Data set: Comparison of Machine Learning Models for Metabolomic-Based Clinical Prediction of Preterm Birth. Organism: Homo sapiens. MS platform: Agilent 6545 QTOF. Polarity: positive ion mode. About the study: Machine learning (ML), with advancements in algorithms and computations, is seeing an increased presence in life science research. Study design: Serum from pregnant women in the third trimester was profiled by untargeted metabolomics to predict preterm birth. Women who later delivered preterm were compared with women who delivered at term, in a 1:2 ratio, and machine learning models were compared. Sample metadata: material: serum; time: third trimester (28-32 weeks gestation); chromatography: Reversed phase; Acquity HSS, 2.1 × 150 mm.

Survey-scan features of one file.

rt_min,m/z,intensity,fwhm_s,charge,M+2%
4.34,196.050,2.3e3,3,-,-
4.34,330.152,1.3e3,4,-,-
4.34,782.448,6.3e2,21,-,-
4.34,420.257,5.5e2,10,-,-
4.35,214.105,2.1e3,3,-,-
4.35,489.223,1.9e3,3,3,-
4.35,386.204,1.2e3,3,-,-
4.35,376.907,9.0e2,4,-,-
4.35,198.047,8.9e2,3,-,-
4.35,211.133,6.8e2,5,-,-
4.35,501.872,2.1e3,3,3,-
4.35,263.150,2.0e3,3,1,-
4.35,744.320,1.7e3,3,2,-
4.35,283.115,1.2e3,14,-,-
4.36,376.657,1.2e3,3,2,-
4.36,114.092,1.2e3,4,-,-
4.36,779.432,5.4e2,26,-,-
4.37,583.310,6.5e2,9,1,-
4.37,752.303,6.2e2,3,-,-
4.37,139.076,2.1e3,6,-,-
4.37,862.495,1.7e3,12,-,-
4.37,247.142,1.3e3,3,-,-
4.37,620.340,6.7e2,19,-,-
4.38,816.460,9.9e2,13,1,-
4.38,419.757,9.4e2,11,-,-
4.38,763.435,4.2e3,14,1,-
4.38,400.220,1.1e3,14,-,-
4.38,545.269,6.6e2,3,2,-
4.39,248.126,1.7e3,3,-,-
4.39,217.098,1.2e3,3,-,-
4.39,246.023,5.9e2,3,-,-
4.39,161.058,5.4e2,5,-,-
4.39,303.141,3.0e3,7,1,-
4.39,451.215,9.0e2,3,-,-
4.39,721.389,7.0e2,6,-,-
4.40,227.089,2.7e3,4,1,-
4.40,173.108,1.4e3,4,-,-
4.40,303.167,1.0e3,13,-,-
4.40,427.754,5.6e2,9,2,-
4.40,235.071,1.6e3,3,-,-
4.40,377.177,9.1e2,4,-,-
4.40,237.069,5.4e2,3,-,-
4.41,239.089,3.7e3,5,1,-
4.41,521.256,1.0e3,3,-,-
4.42,252.067,1.4e3,3,-,-
4.42,739.330,7.0e2,3,2,-
4.43,183.102,3.1e3,4,1,-
4.43,609.790,1.3e3,3,2,-
4.43,361.183,8.0e2,4,1,-
4.43,231.090,7.8e2,4,-,-
4.43,269.185,6.2e2,4,-,-
4.43,300.180,5.9e2,3,-,-
4.43,477.306,3.0e3,9,1,-
4.43,475.291,1.0e3,13,-,-
4.43,109.101,9.9e2,6,-,-
4.43,230.084,7.5e2,3,-,-
4.43,69.070,7.5e2,3,-,-
4.44,225.073,2.6e3,7,1,-
4.44,169.120,8.9e2,4,-,-
4.44,90.008,9.4e2,17,-,-
4.44,506.277,9.3e2,13,2,-
4.45,746.419,1.0e3,10,1,-
4.45,394.167,1.8e3,3,2,-
4.45,205.084,1.0e3,9,-,-
4.45,486.280,7.6e2,12,2,-
4.46,989.565,2.6e3,12,1,16
4.46,263.116,1.9e3,3,3,-
4.46,497.272,1.6e3,23,2,-
4.46,771.362,7.8e2,3,1,-
4.46,663.382,6.9e2,10,-,-
4.46,516.759,1.2e3,4,2,-
4.46,257.099,1.1e3,4,-,-
4.46,456.261,1.0e3,5,-,-
4.46,892.512,1.0e3,16,-,-
4.46,222.110,7.5e2,4,-,-
4.46,475.791,5.6e2,12,-,-
4.47,285.130,2.2e3,4,1,-
4.47,258.131,1.7e3,7,-,-
4.47,808.831,5.9e2,4,2,-
4.47,528.289,5.4e2,17,-,-
4.48,476.304,1.6e3,3,-,-
4.48,874.502,2.5e3,15,1,-
4.48,251.088,1.2e3,8,-,-
4.48,973.563,1.1e3,12,-,-
4.48,155.107,9.6e2,3,-,-
4.48,149.552,7.1e2,4,-,-
4.48,331.172,6.1e2,4,-,-
4.49,213.119,2.4e3,3,-,-
4.49,309.130,6.2e2,6,-,-
4.49,126.091,8.4e2,4,-,-
4.49,286.200,7.9e2,3,-,-
4.49,254.175,6.4e2,5,-,-
4.50,848.487,1.5e3,16,1,-
4.50,341.216,1.1e3,3,-,-
4.50,407.224,2.1e3,4,1,-
4.50,185.128,8.4e2,3,-,-
4.50,101.060,5.7e2,8,-,-
4.51,179.068,2.1e3,5,-,-
4.51,511.287,9.8e2,16,-,-
4.51,254.137,8.0e2,3,-,-
4.51,156.081,2.8e3,4,-,-
4.51,175.074,2.1e3,3,-,-
4.51,344.194,9.8e2,4,-,-
4.52,258.242,9.9e2,3,-,-
4.52,153.091,9.4e2,8,-,-
4.52,483.287,7.1e2,7,-,-
4.53,213.111,1.7e3,10,-,-
4.53,531.325,6.3e2,12,-,-
4.53,332.217,5.9e2,3,-,-
4.53,476.267,5.7e2,8,-,-
4.54,120.081,1.6e3,6,-,-
4.54,552.806,1.5e3,10,2,-
4.54,613.808,1.0e3,6,2,-
4.54,561.811,9.8e2,11,2,-
4.54,613.557,7.4e2,6,2,-
4.54,186.113,5.7e2,3,-,-
4.54,927.528,5.6e2,14,-,-
4.54,192.099,2.5e3,4,1,-
4.54,617.847,7.5e2,9,-,-
4.54,731.408,6.4e2,12,-,-
4.54,283.164,6.2e2,6,-,-
4.55,986.572,9.4e2,18,-,-
4.55,541.815,9.0e2,10,-,-
4.55,230.139,6.9e2,5,-,-
4.55,857.486,6.2e2,9,1,-
4.55,166.086,2.2e3,4,-,-
4.55,608.341,1.9e3,17,-,-
4.55,301.152,1.2e3,3,-,-
4.55,191.029,1.1e3,4,-,-
4.56,565.282,1.1e3,4,1,-
4.56,210.110,3.7e3,3,-,-
4.56,985.570,1.6e3,16,-,-
4.56,313.664,6.1e2,6,-,-
4.57,253.141,2.8e3,5,-,-
4.57,248.126,2.7e3,3,1,-
4.57,269.099,1.2e3,6,-,-
4.57,530.824,8.5e2,11,-,-
4.57,609.343,6.8e2,17,-,-
4.57,490.287,6.4e2,3,-,-
4.57,152.071,5.5e2,4,-,-
4.57,566.330,3.3e3,10,-,-
4.57,386.204,3.0e3,3,1,-
4.57,588.374,2.7e3,3,1,-
4.57,170.118,9.8e2,4,-,-
4.57,249.110,8.4e2,4,-,-
4.57,959.555,8.0e2,25,-,-
4.58,224.128,1.6e3,3,-,-
4.58,111.081,1.1e3,7,-,-
4.58,294.691,8.6e2,4,2,-
4.58,125.096,6.5e2,6,-,-
4.59,567.326,1.1e3,12,-,-
4.59,617.346,1.1e3,13,-,-
4.59,608.842,9.7e2,9,-,-
4.59,358.209,1.7e3,4,1,-
4.59,196.097,1.0e3,4,-,-
4.59,217.144,8.9e2,3,-,-
4.59,129.091,7.4e2,6,-,-
4.60,123.081,2.3e3,6,-,-
4.60,520.331,1.1e3,3,-,-
4.60,212.071,1.0e3,3,-,-
4.60,460.734,7.8e2,4,2,-
4.61,199.132,2.1e3,3,-,-
4.61,121.102,5.5e2,6,-,-
4.61,347.167,1.8e3,7,1,-
4.61,402.235,1.5e3,4,-,-
4.61,586.860,5.7e2,13,-,-
4.62,209.079,3.4e3,5,1,-
4.62,929.545,3.3e3,12,-,-
4.62,104.044,2.5e3,4,-,-
4.62,237.160,1.2e3,3,-,-
4.62,393.186,6.2e2,2,-,-
4.62,433.280,5.8e2,3,-,-
4.62,239.070,3.7e3,4,1,-
4.62,193.076,2.1e3,3,-,-
4.62,251.147,1.3e3,2,2,-
4.62,245.087,1.1e3,5,-,-
4.62,143.060,8.6e2,3,-,-
4.62,118.051,8.4e2,5,-,-
4.63,58.065,3.0e3,4,-,-
4.63,138.063,2.0e3,5,-,-
4.63,211.143,2.0e3,3,-,-
4.63,265.104,1.8e3,6,-,-
4.63,337.211,1.3e3,4,-,-
4.63,641.892,6.3e2,10,-,-
4.64,634.353,6.7e2,5,2,-
4.64,114.092,6.7e2,4,-,-
4.64,345.151,1.4e3,4,-,-
4.64,586.358,8.0e2,14,-,-
4.65,139.076,1.8e3,4,-,-
4.65,451.250,1.3e3,4,-,-
4.65,97.065,1.3e3,15,-,-
4.65,241.141,7.2e2,4,-,-
4.65,252.160,5.4e2,3,-,-
4.66,192.102,2.7e3,3,1,-
4.66,930.547,1.6e3,12,-,-
4.66,137.096,1.3e3,6,-,-
4.66,469.277,8.4e2,6,-,-
4.66,234.123,1.1e3,3,-,-
4.66,263.125,7.2e2,4,-,-
4.66,135.081,6.8e2,5,-,-
